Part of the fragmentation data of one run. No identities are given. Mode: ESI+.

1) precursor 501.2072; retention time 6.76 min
Dominant (over 70%): 455.1769 | Major (30 to 70%): 419.1536,437.1657,456.1810,460.1805 | Minor (10 to 30%): 347.1844,457.1764,478.1889,499.3712 | Trace (up to 10%): 254.9641,311.1679,329.1741,420.1534,438.1671

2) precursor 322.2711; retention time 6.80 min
Dominant (over 70%): 322.2688 | Trace (up to 10%): 121.1000,145.0811,146.0907,157.0860,167.0063,179.0458,189.1658,222.0277,277.2204,303.2220,305.1673,305.2481,317.1863

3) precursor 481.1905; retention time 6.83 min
Dominant (over 70%): 401.2330 | Major (30 to 70%): 481.1898 | Minor (10 to 30%): 402.2360 | Trace (up to 10%): 205.0148,311.2618,313.1790,329.1828,331.1915,375.2180,399.2381,465.3687,478.3927,479.1925,479.3394

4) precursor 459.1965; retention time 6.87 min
Dominant (over 70%): 315.1994,413.1677 | Major (30 to 70%): 211.9261,229.9404,297.1843,313.1898,431.1785,436.1769,437.1858,454.1943,457.3503 | Minor (10 to 30%): 113.9610,211.2026,395.1509

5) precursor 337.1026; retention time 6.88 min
Dominant (over 70%): 337.1059 | Minor (10 to 30%): 264.2064,313.1452 | Trace (up to 10%): 163.1457,171.8752,179.1036,203.1460,217.1420,263.2428,283.1395,293.1201,304.8605,319.2655,335.1763

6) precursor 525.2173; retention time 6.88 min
Dominant (over 70%): 445.2590 | Major (30 to 70%): 525.2169 | Minor (10 to 30%): 249.0416,401.2319,446.2648,447.2707 | Trace (up to 10%): 133.0866,205.0110,285.1499,331.1922,357.2099,375.2200,402.2370,443.2561

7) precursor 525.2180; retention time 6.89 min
Dominant (over 70%): 445.2585 | Major (30 to 70%): 525.2150 | Minor (10 to 30%): 446.2609 | Trace (up to 10%): 179.0001,205.0168,233.0910,249.0383,331.1878,375.2211,376.2239,401.2302,443.2592,444.2612,523.3688

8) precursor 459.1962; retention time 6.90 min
Dominant (over 70%): 436.1816,457.3504 | Major (30 to 70%): 211.9258,297.1950,315.1936,413.1693,431.1770,454.1870 | Minor (10 to 30%): 113.9613,199.1493,230.9390,255.2352,261.1264,313.1852

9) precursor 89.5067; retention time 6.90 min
Dominant (over 70%): 87.0040 | Major (30 to 70%): 82.9928,89.5060

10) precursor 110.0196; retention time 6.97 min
Dominant (over 70%): 96.0069 | Major (30 to 70%): 86.9980

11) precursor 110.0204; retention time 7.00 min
Dominant (over 70%): 87.0062 | Major (30 to 70%): 81.9360,83.0556,92.0511,99.0084 | Minor (10 to 30%): 99.1003

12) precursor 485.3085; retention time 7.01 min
Dominant (over 70%): 485.3098 | Minor (10 to 30%): 275.1116 | Trace (up to 10%): 263.0492,276.1104,283.1720,319.1088,375.1693,376.1773,427.3055,431.2332,445.1638,465.3794,466.3844,467.4044

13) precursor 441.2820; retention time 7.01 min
Dominant (over 70%): 441.2801 | Trace (up to 10%): 172.9841,175.1358,191.1782,205.1271,245.2333,281.2426,309.2820,361.3373,416.1851,422.3549,439.1917,439.2193,439.3166

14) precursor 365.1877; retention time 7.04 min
Dominant (over 70%): 319.1550 | Major (30 to 70%): 301.1460,337.1654,342.1717 | Minor (10 to 30%): 251.0463,279.1055,297.1147,299.1293,320.1602,324.1585,338.1662,343.1783 | Trace (up to 10%): 257.0854,283.1341

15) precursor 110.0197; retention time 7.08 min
Dominant (over 70%): 98.5110 | Major (30 to 70%): 107.5179 | Minor (10 to 30%): 87.0053,89.5055,96.5090,99.5124 | Trace (up to 10%): 99.1033

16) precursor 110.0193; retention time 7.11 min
Dominant (over 70%): 87.0029 | Major (30 to 70%): 90.9495,99.0147

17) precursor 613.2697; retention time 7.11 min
Dominant (over 70%): 533.3159 | Major (30 to 70%): 534.3182,613.2731 | Minor (10 to 30%): 249.0399,401.2335,445.2627,489.2891,535.3217 | Trace (up to 10%): 205.0214,275.0533,293.0616,490.2879,531.3236,532.3162

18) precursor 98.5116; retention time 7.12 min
Dominant (over 70%): 87.0048,90.9457 | Minor (10 to 30%): 96.0077

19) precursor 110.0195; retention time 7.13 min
Dominant (over 70%): 98.5123 | Trace (up to 10%): 99.0126

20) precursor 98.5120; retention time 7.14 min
Dominant (over 70%): 98.5109 | Minor (10 to 30%): 89.5067 | Trace (up to 10%): 86.5058,95.9505,96.0099

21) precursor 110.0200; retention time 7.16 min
Dominant (over 70%): 87.0022 | Major (30 to 70%): 90.0070,96.0090 | Trace (up to 10%): 108.1247

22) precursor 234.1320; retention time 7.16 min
Dominant (over 70%): 188.0011 | Minor (10 to 30%): 97.0970,101.0586,109.0975,125.1305,141.1590,174.0736,178.9629,217.1028 | Trace (up to 10%): 164.9852

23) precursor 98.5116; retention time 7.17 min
Dominant (over 70%): 87.0049 | Major (30 to 70%): 86.0028

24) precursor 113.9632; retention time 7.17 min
Dominant (over 70%): 113.9630 | Trace (up to 10%): 90.9443

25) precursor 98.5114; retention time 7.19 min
Dominant (over 70%): 98.5111 | Major (30 to 70%): 89.5060 | Minor (10 to 30%): 81.9353,87.0017 | Trace (up to 10%): 77.9983

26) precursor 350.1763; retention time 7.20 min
Dominant (over 70%): 327.1599 | Minor (10 to 30%): 309.1519,328.1639 | Trace (up to 10%): 95.0901,248.0488,261.1227,276.1904,303.1303,305.1292,307.1352,311.1813,325.1474,326.1610,329.1604

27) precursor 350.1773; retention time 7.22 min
Dominant (over 70%): 327.1620 | Minor (10 to 30%): 325.1555,328.1599 | Trace (up to 10%): 163.9910,165.0377,169.0294,181.0325,199.0053,233.0507,257.0987,307.1409,329.1725,331.2992,350.1740

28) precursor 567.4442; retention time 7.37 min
Dominant (over 70%): 567.4403 | Major (30 to 70%): 107.0711,117.0871,133.0854,177.1122,323.2555,371.2304,565.3764 | Minor (10 to 30%): 197.2252,221.1360,284.1828,285.2696,327.1996,329.3062

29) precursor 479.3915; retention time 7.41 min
Dominant (over 70%): 133.0868,283.1782 | Major (30 to 70%): 109.0670,177.1082,239.1466,383.3109,445.2733,477.3157 | Minor (10 to 30%): 97.1029,135.0942,227.1885,241.2494,330.2172,349.1423

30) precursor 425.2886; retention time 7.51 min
Dominant (over 70%): 283.2625,425.2931 | Major (30 to 70%): 423.1778,423.3079 | Minor (10 to 30%): 95.0791,158.9753,173.1151,181.0815,216.1099,221.2292,316.2917,325.3284,383.1905,402.1583

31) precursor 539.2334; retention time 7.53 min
Dominant (over 70%): 459.2769 | Major (30 to 70%): 460.2800,539.2311 | Minor (10 to 30%): 205.0120,461.2757 | Trace (up to 10%): 195.0978,221.1376,269.2428,389.2259,415.2479,463.3308,495.3052,519.3557,537.3342

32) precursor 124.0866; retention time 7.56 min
Dominant (over 70%): 124.0862 | Trace (up to 10%): 96.0789

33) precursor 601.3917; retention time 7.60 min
Dominant (over 70%): 601.3932 | Minor (10 to 30%): 117.0895 | Trace (up to 10%): 118.0923,177.1087,187.0582,212.2487,225.1075,227.0951,305.1497,363.1629,389.2519,543.3859,599.4335,599.4857

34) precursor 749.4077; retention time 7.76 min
Dominant (over 70%): 749.4078 | Trace (up to 10%): 165.1602,230.1412,239.0956,383.3117,384.3096,405.2853,421.3040,629.4595,630.4611,669.5160,746.4643,746.5136,747.5081

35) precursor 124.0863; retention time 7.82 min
Dominant (over 70%): 124.0866 | Minor (10 to 30%): 123.9633 | Trace (up to 10%): 123.0942,123.1140,123.8560,124.1396

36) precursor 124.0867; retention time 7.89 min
Dominant (over 70%): 124.0863 | Minor (10 to 30%): 123.9646 | Trace (up to 10%): 123.0849,124.0419,124.1643

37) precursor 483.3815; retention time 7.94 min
Dominant (over 70%): 481.3665,483.3765 | Major (30 to 70%): 165.0869,207.1003,481.2424 | Minor (10 to 30%): 125.1314,175.0776,209.9315,263.2365,297.1053,298.0572,403.1876,417.3685,444.3872

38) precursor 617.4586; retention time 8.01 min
Dominant (over 70%): 617.4584 | Major (30 to 70%): 317.1685,615.4104 | Minor (10 to 30%): 155.0952,159.1159,165.1179,177.1071,197.1169,203.1867,215.1323,253.1075,291.1571,587.4146,615.4645

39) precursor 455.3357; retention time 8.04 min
Dominant (over 70%): 455.3362 | Major (30 to 70%): 453.3297 | Minor (10 to 30%): 81.0692,162.1486,204.1776,219.9966,243.1741,267.1228,297.1303,300.2695,317.1540,409.2686,419.3784,435.2320

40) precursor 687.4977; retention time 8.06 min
Dominant (over 70%): 687.4962 | Trace (up to 10%): 95.0812,111.1155,186.1248,197.1143,241.1866,336.1972,422.3487,460.3420,542.3403,543.2667,684.5365,685.4511,685.5014

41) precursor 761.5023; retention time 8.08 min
Dominant (over 70%): 761.5020 | Trace (up to 10%): 208.1395,312.2912,313.2970,393.2106,397.3380,419.2265,496.2382,659.4747,703.4963,704.4988,758.5795,759.4778,759.5337

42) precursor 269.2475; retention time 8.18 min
Dominant (over 70%): 269.2504 | Major (30 to 70%): 219.2084 | Minor (10 to 30%): 82.9460,84.0893,93.0732,111.1140,113.1344,123.0445,129.1232,135.1158,177.1626,205.1892,220.2093,237.2098

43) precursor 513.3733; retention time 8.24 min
Dominant (over 70%): 513.3748 | Minor (10 to 30%): 511.4013 | Trace (up to 10%): 169.9638,175.1472,212.9462,231.1248,231.2147,237.1540,249.2203,253.1744,267.1568,296.3004,309.2771,453.3608

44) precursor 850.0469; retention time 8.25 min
Dominant (over 70%): 808.0016 | Major (30 to 70%): 850.0422 | Minor (10 to 30%): 675.9709,809.0030,847.6200 | Trace (up to 10%): 228.9108,236.9559,348.9669,359.9586,431.9455,543.9548,563.9778,655.9805,847.4738

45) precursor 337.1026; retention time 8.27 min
Dominant (over 70%): 337.1006 | Minor (10 to 30%): 109.1032,167.0713,249.1261,335.1872 | Trace (up to 10%): 95.0859,125.1336,172.9524,263.1317,275.1210,278.1248,280.1807,298.3147,335.1535

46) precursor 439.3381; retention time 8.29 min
Dominant (over 70%): 439.3398 | Trace (up to 10%): 101.1007,145.0980,181.1229,183.1371,203.1798,275.2534,297.1277,305.2445,339.2451,346.3033,411.3496,437.2527,437.3304

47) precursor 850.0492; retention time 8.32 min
Dominant (over 70%): 807.9984 | Major (30 to 70%): 850.0467 | Minor (10 to 30%): 443.2780,675.9963,696.0015,808.9938,847.5739 | Trace (up to 10%): 217.1258,269.2470,310.2866,339.9476,523.9569,533.3674,563.9708

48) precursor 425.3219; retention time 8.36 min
Dominant (over 70%): 425.3230 | Minor (10 to 30%): 189.1667,226.2227,423.2238 | Trace (up to 10%): 166.0979,177.1608,182.0893,203.1810,237.1355,265.2491,269.1328,284.2252,410.3810,423.1929

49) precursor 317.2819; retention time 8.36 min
Dominant (over 70%): 217.1942,299.2718 | Major (30 to 70%): 85.0617,95.0830,111.0733,121.1029,163.1450,191.1741,203.1705,243.2014,248.2158,259.2539,273.2553,277.1328

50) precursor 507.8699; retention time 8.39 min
Dominant (over 70%): 165.0915,177.1145,233.1797,272.2543,393.2285,496.8698,505.3742 | Major (30 to 70%): 207.1065,235.1336,244.2229,457.3163,467.3496,468.3440,496.3938

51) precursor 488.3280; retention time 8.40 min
Dominant (over 70%): 233.1155 | Minor (10 to 30%): 117.0896,125.1287,175.0955,195.1383,207.1493,234.1537,235.1295,286.2384,304.1596,331.3017,350.2857,351.2020,477.8599

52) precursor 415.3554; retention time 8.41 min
Dominant (over 70%): 415.3608 | Minor (10 to 30%): 163.1094,195.1402,233.2501,237.1178,245.2162,254.1929,289.2216,380.3475,397.3553,413.2753,413.3141,413.3737 | Trace (up to 10%): 161.0933

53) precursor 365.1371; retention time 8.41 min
Dominant (over 70%): 365.1348 | Minor (10 to 30%): 167.0785,171.0995,173.1503,300.1356,363.2119 | Trace (up to 10%): 121.1006,171.1352,199.0567,219.2106,263.1698,334.3238,336.9019,363.2802

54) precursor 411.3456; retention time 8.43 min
Dominant (over 70%): 411.3412 | Trace (up to 10%): 121.0977,149.1251,213.0400,226.2045,227.2174,257.0476,266.2578,337.1498,350.3499,394.3279,396.3749,409.2169,409.3268

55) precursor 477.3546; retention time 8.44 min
Dominant (over 70%): 477.3592 | Minor (10 to 30%): 475.4165 | Trace (up to 10%): 137.0533,169.1646,177.0583,178.1382,179.0978,183.1161,226.2110,255.1315,435.3873,474.2838,475.2897,475.3485

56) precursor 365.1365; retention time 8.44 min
Dominant (over 70%): 111.0809,187.0904,234.1187,363.2140,363.2587 | Major (30 to 70%): 158.9627,185.1503,197.1272,237.1011,249.1048,260.1302,320.8629,325.2978,349.3434

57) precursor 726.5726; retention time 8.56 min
Dominant (over 70%): 227.1982,726.5720 | Minor (10 to 30%): 157.1289,171.1342,173.1262,175.1351,397.1686,427.1750,447.2701,468.3737,562.4408,667.5472,723.5878,724.4119

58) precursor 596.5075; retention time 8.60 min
Dominant (over 70%): 596.4993 | Major (30 to 70%): 171.1380,191.1797,233.1803,337.1711,593.4377,593.5918 | Minor (10 to 30%): 133.0840,219.2166,249.2128,266.1614,277.2059,305.2624,580.4773

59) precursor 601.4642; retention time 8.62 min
Dominant (over 70%): 599.4479 | Major (30 to 70%): 601.4554 | Minor (10 to 30%): 189.0826,192.0657,205.1201,286.2735,302.2035,342.9882,343.1943,397.3398,583.4439,584.5270,598.4769,599.3572

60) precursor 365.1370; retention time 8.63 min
Dominant (over 70%): 305.1638 | Major (30 to 70%): 124.0820,157.0960,172.9612,179.1458,187.1482,193.1498,231.1190,253.0402,253.0964,277.1472,321.1858,363.2787 | Minor (10 to 30%): 363.2160

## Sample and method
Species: Homo sapiens
Instrument: maXis
Preparation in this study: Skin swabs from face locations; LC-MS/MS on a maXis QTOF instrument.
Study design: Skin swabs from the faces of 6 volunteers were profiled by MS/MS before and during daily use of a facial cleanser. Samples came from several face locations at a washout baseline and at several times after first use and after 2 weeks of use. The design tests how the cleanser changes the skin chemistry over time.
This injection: material: facial skin swab; treatment: no cleanser (washout, water only); time: end of washout, week 4
Title: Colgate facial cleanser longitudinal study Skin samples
